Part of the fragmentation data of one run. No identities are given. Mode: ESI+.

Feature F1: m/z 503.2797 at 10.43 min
177.163 4
387.204 6
389.198 3
415.249 3
443.297 4
457.275 13
458.285 3
469.003 4
484.358 3
500.377 4
501.304 4
501.346 8
501.369 9
503.278 100

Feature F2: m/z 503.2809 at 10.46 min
385.943 4
399.235 4
437.204 5
445.438 7
457.273 8
458.253 9
501.338 7
501.379 10
503.284 100

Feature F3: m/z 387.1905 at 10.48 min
80.962 32
122.021 29
133.096 39
238.228 17
341.192 86
342.196 38
371.157 17
385.168 17
385.254 94
385.286 100

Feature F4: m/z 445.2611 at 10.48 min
87.047 28
208.817 24
285.126 20
300.100 20
327.296 19
341.192 19
342.202 21
371.250 29
383.127 18
399.199 41
399.241 100
437.442 22
442.352 32
443.301 100

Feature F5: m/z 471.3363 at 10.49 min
206.196 6
213.049 5
245.224 7
280.868 7
337.214 8
353.156 5
408.242 4
423.354 6
427.260 4
432.997 4
453.362 4
468.358 5
469.430 6
471.330 100

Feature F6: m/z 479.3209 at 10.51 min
80.053 8
98.985 5
142.949 6
171.012 6
193.077 7
239.153 7
253.138 5
272.975 8
311.142 8
312.132 5
364.216 11
435.356 5
476.294 7
479.326 100

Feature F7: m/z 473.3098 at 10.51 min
98.980 7
149.107 11
356.037 5
363.158 5
369.221 6
425.246 5
427.319 11
470.289 5
471.229 6
471.330 100
471.385 5

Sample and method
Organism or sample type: Homo sapiens
Mass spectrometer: maXis impact HD
Preparation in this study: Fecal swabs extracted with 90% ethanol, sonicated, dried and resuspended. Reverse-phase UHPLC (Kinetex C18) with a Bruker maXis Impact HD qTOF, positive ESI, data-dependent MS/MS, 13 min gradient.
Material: stool (fecal swab)
Method: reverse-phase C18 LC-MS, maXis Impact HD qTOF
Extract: 90% ethanol-water
Title: American Gut Phase 1 - Metabolomics
Keywords: human, stool, fecal, metabolome
Repository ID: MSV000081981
